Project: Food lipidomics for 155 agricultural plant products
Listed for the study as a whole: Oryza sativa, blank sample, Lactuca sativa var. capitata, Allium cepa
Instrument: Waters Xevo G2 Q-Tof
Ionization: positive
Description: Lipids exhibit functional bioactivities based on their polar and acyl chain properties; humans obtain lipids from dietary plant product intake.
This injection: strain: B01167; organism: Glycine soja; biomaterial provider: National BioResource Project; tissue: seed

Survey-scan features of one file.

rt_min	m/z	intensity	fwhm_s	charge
2.75	190.958	1.9e3	7	-
2.75	309.272	1.2e3	5	-
2.75	290.164	7.3e2	2	-
2.75	193.143	7.2e2	4	-
2.75	155.070	7.2e2	8	-
2.75	227.199	6.6e2	5	-
2.75	181.125	5.8e2	3	-
2.76	813.554	1.0e3	3	-
2.76	239.122	9.5e2	4	-
2.76	237.149	7.7e2	3	-
2.76	583.408	7.0e2	2	-
2.76	255.116	6.8e2	4	-
2.76	285.172	6.1e2	2	-
2.76	699.452	5.7e2	3	-
2.77	444.379	1.2e3	3	1
2.77	173.080	1.2e3	3	-
2.77	792.495	9.0e2	3	1
2.77	848.564	8.9e2	5	-
2.78	239.128	8.6e2	3	-
2.78	195.140	7.9e2	4	-
2.78	137.097	7.4e2	5	-
2.78	295.193	6.2e2	4	-
2.78	204.126	6.2e2	4	-
2.79	975.553	1.7e3	4	-
2.79	173.132	1.2e3	4	-
2.79	267.130	7.3e2	2	-
2.79	211.171	6.8e2	3	-
2.80	338.335	1.4e3	2	-
2.80	244.190	1.3e3	3	-
2.80	284.292	9.7e2	4	-
2.80	267.158	9.7e2	5	-
2.80	209.119	8.3e2	4	-
2.80	153.093	8.2e2	4	-
2.80	163.148	7.5e2	3	-
2.80	679.481	7.3e2	2	-
2.80	970.606	1.4e3	5	-
2.80	975.561	1.2e3	2	-
2.80	792.519	1.2e3	2	-
2.80	991.555	7.8e2	4	-
2.80	244.155	7.8e2	8	-
2.80	804.522	7.5e2	6	-
2.80	255.194	5.6e2	4	-
2.81	115.073	1.3e3	2	-
2.81	188.963	1.1e3	2	-
2.81	251.183	8.7e2	6	-
2.81	804.555	6.3e2	5	-
2.81	283.268	6.2e2	2	-
2.81	384.343	2.0e3	7	-
2.81	253.144	1.4e3	2	-
2.81	139.075	1.2e3	2	-
2.81	157.088	1.1e3	3	-
2.81	898.780	6.5e2	8	-
2.81	687.464	5.9e2	4	-
2.81	811.534	2.0e3	3	-
2.81	211.096	6.9e2	6	-
2.81	683.521	6.9e2	2	-
2.81	155.075	6.8e2	3	-
2.82	197.116	1.4e3	2	-
2.82	269.248	9.6e2	4	-
2.82	139.051	8.7e2	11	-
2.82	167.102	7.1e2	2	-
2.82	815.558	2.0e3	5	-
2.82	271.152	8.8e2	2	-
2.82	271.194	6.2e2	2	-
2.82	302.193	5.6e2	5	-
2.83	832.566	1.6e3	4	-
2.83	119.092	6.4e2	6	-
2.83	347.294	7.1e2	2	-
2.83	127.113	5.9e2	3	-
2.84	746.488	1.5e3	4	1
2.84	792.539	1.0e3	1	-
2.84	262.162	7.3e2	2	-
2.84	502.356	6.4e2	2	-
2.84	225.111	8.3e2	6	-
2.84	311.293	6.7e2	3	-
2.84	804.538	6.0e2	3	-
2.85	338.341	1.6e3	10	-
2.85	501.346	1.6e3	2	-
2.85	847.491	1.0e3	2	-
2.85	269.135	9.5e2	11	-
2.85	201.112	9.3e2	6	-
2.85	239.160	7.3e2	2	-
2.85	725.421	6.1e2	3	-
2.85	791.550	5.8e2	2	-
2.85	283.262	5.6e2	6	-
2.85	173.079	5.6e2	3	-
2.85	501.355	1.4e3	2	-
2.85	255.159	1.2e3	1	-
2.85	831.492	9.6e2	3	-
2.85	209.117	8.8e2	6	-
2.85	245.139	7.8e2	4	-
2.85	778.515	7.6e2	3	-
2.85	896.740	6.5e2	3	-
2.85	179.105	6.5e2	5	-
2.85	347.289	5.7e2	3	-
2.85	181.086	5.7e2	6	-
2.85	227.201	5.6e2	3	-
2.85	260.149	9.3e2	4	-
2.85	848.514	8.7e2	2	-
2.85	151.097	6.1e2	4	-
2.86	788.528	1.4e3	4	-
2.86	185.119	8.7e2	6	-
2.86	195.128	8.3e2	1	-
2.86	187.095	5.8e2	5	-
2.86	197.155	5.8e2	12	-
2.86	197.117	9.9e2	2	-
2.86	392.282	9.4e2	5	-
2.86	822.567	8.5e2	2	-
2.86	754.484	8.4e2	4	-
2.86	237.183	8.0e2	3	-
2.86	898.757	6.2e2	2	-
2.86	269.176	6.0e2	7	-
2.86	791.571	5.8e2	4	-
2.87	768.473	9.6e2	2	-
2.87	157.088	9.3e2	3	-
2.87	123.081	1.1e3	16	-
2.87	738.509	8.2e2	2	1
2.87	185.083	6.9e2	2	-
2.88	806.556	1.0e3	2	-
2.88	822.555	9.4e2	4	1
2.88	329.319	5.9e2	4	-
2.88	193.145	8.8e2	4	-
2.88	807.547	8.4e2	2	-
2.88	269.139	7.5e2	3	-
2.88	251.163	5.9e2	4	-
2.88	199.169	5.8e2	2	-
2.88	385.346	5.8e2	6	-
2.89	848.547	1.5e3	2	-
2.89	738.499	1.1e3	5	1
2.89	269.244	1.1e3	2	-
2.89	790.533	1.0e3	2	-
2.89	797.551	7.8e2	3	-
2.89	896.764	7.6e2	12	-
2.89	1140.675	5.8e2	2	-
2.89	603.424	5.6e2	2	-
2.89	831.481	1.2e3	2	1
2.89	815.545	1.0e3	2	-
2.89	129.100	9.3e2	5	-
2.89	837.603	9.0e2	2	-
2.89	237.144	6.7e2	1	-
2.89	873.499	6.5e2	2	-
2.89	179.108	6.3e2	2	-
2.89	816.564	1.4e3	5	-
2.89	239.155	1.1e3	2	-
2.89	680.508	7.0e2	2	-
2.89	900.793	6.6e2	11	-
2.89	245.131	6.6e2	2	-
2.90	171.149	1.2e3	8	-
2.90	260.153	1.1e3	2	-
2.90	267.120	7.0e2	7	-
2.90	130.159	6.8e2	14	-
2.90	353.339	5.7e2	6	-
2.90	848.564	1.4e3	10	-
2.90	255.157	8.8e2	7	-
2.90	146.982	7.8e2	2	-
2.90	772.507	7.7e2	5	-
2.90	139.112	6.3e2	3	-
2.91	271.154	8.8e2	1	-
2.91	139.053	6.7e2	5	-
2.91	239.127	6.2e2	6	-
2.91	199.164	5.8e2	2	-
2.91	792.503	1.1e3	5	-
2.91	195.136	7.9e2	3	-
2.91	209.113	7.2e2	5	-
2.91	193.119	7.1e2	4	-
2.91	151.098	6.4e2	10	-
2.91	215.126	5.7e2	6	-
2.92	682.521	1.2e3	4	-
2.92	173.133	7.4e2	2	-
2.93	173.135	1.6e3	2	-
2.93	444.382	1.1e3	3	-
2.93	832.568	7.0e2	5	-
2.93	193.153	7.0e2	3	-
2.93	229.194	6.4e2	4	-
2.94	205.086	1.1e3	10	-
2.95	792.524	9.9e2	5	-
2.95	115.077	9.8e2	5	-
2.95	226.178	8.5e2	6	-
2.95	280.164	8.0e2	11	-
2.95	243.120	7.5e2	8	-
2.95	724.457	6.5e2	8	-
2.95	119.088	6.1e2	9	-
2.95	802.566	5.7e2	6	-
2.95	163.150	5.7e2	4	-
2.96	251.183	9.8e2	11	-
2.96	246.170	7.3e2	18	-
2.96	269.253	6.6e2	9	-
2.96	181.122	6.3e2	8	-
2.96	225.152	6.0e2	7	-
2.96	723.458	5.9e2	8	-
2.96	748.483	5.6e2	9	-
2.98	227.124	2.2e3	7	-
2.98	707.459	2.1e3	4	1
2.98	791.563	1.9e3	8	-
2.98	758.499	9.7e2	7	-
2.98	848.583	7.6e2	6	-
2.98	187.096	6.9e2	13	-
2.98	420.322	6.7e2	4	-
2.99	818.523	2.1e3	7	-
2.99	778.529	1.9e3	5	1
